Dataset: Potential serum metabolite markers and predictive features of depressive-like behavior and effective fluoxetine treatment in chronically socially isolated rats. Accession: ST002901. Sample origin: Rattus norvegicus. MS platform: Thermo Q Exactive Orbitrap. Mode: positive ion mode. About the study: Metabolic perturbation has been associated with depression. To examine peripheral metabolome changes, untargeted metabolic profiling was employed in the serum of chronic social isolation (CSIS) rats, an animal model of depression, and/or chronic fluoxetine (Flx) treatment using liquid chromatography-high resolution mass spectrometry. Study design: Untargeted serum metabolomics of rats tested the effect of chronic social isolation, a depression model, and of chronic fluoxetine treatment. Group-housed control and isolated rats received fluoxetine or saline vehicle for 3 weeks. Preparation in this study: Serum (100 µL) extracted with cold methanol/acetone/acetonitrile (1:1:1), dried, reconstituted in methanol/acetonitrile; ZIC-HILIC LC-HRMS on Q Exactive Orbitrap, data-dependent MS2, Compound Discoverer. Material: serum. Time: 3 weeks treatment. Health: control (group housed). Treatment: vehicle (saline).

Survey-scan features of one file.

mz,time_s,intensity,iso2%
133.0632,1181,2.1e4,-
83.0442,1181,2.0e4,-
208.1329,1181,2.0e4,-
128.0704,1185,3.6e5,-
112.0831,1185,3.6e5,-
285.0876,1185,3.0e5,-
112.0900,1185,1.9e5,-
287.0858,1185,1.3e5,-
112.0921,1185,1.3e5,-
217.0330,1185,1.3e5,-
68.0495,1185,6.4e4,-
96.0572,1185,4.1e4,-
174.0082,1185,3.5e4,-
132.9870,1185,3.1e4,-
520.5074,1185,2.5e4,-
119.0602,1185,2.5e4,-
101.0610,1185,2.4e4,-
188.1754,1188,1.2e6,-
112.0757,1188,3.8e4,-
195.0874,1191,3.0e4,-
83.0716,1191,2.7e4,-
127.0500,1191,2.4e4,-
163.1327,1191,2.3e4,-
104.1068,1195,1.2e6,-
74.0600,1195,5.1e5,-
103.1228,1195,1.9e5,-
61.0286,1195,1.8e5,-
75.0997,1195,1.5e5,-
97.0395,1195,7.3e4,-
100.0790,1195,3.5e4,-
72.0444,1195,2.6e4,-
256.2629,1195,2.1e4,-
159.1490,1198,2.4e5,-
122.5469,1198,1.7e5,-
71.0127,1198,1.9e4,-
220.9342,1202,6.5e4,-
167.0048,1202,4.7e4,-
125.9810,1202,2.3e4,-
123.0488,1202,2.3e4,-
152.0816,1202,1.9e4,-
213.0179,1205,8.6e4,-
167.0192,1205,4.5e4,-
225.0291,1205,4.4e4,-
180.0864,1205,3.5e4,-
227.0446,1205,2.7e4,-
143.0106,1205,2.5e4,-
111.0390,1205,2.4e4,-
139.0177,1208,1.4e6,-
144.9819,1208,7.4e5,-
125.9857,1208,6.6e5,-
114.0660,1208,5.0e5,-
102.0337,1208,3.4e5,-
222.0546,1208,2.2e5,-
193.9734,1208,1.8e5,-
180.0441,1208,1.7e5,-
97.9911,1208,1.7e5,-
171.0054,1208,1.7e5,-
227.0335,1208,1.6e5,-
296.9699,1208,1.5e5,-
174.1598,1208,1.4e5,-
186.0183,1208,1.3e5,-
185.0234,1208,8.6e4,-
255.9435,1208,7.2e4,-
186.0071,1208,7.1e4,-
84.9592,1208,6.4e4,-
212.0319,1208,4.4e4,-
299.9695,1208,4.4e4,-
143.9966,1208,4.3e4,-
340.9963,1208,4.2e4,-
312.9424,1208,3.5e4,-
323.9307,1208,3.3e4,-
157.1333,1208,3.3e4,-
81.5202,1208,3.1e4,-
269.9591,1208,3.0e4,-
102.5353,1208,2.9e4,-
288.9212,1208,2.7e4,-
154.0047,1208,2.7e4,-
184.0026,1208,2.7e4,-
200.0340,1208,2.3e4,-
98.9748,1208,2.1e4,-
140.0013,1211,2.0e5,-
129.1384,1211,1.9e5,-
168.0099,1211,7.1e4,-
167.0202,1211,5.4e4,-
83.0522,1211,5.4e4,-
167.0065,1211,5.0e4,-
207.9890,1211,4.0e4,-
310.9855,1211,3.6e4,-
142.0973,1211,3.6e4,-
326.9302,1211,3.1e4,-
215.1250,1211,3.0e4,-
200.0227,1211,2.9e4,-
370.9564,1211,2.6e4,-
241.0492,1211,2.4e4,-
167.0223,1211,2.1e4,-
103.1229,1221,6.5e5,-
125.9858,1221,4.4e5,-
61.0286,1221,1.8e5,-
90.0549,1225,6.1e5,-
114.0661,1225,4.4e5,-
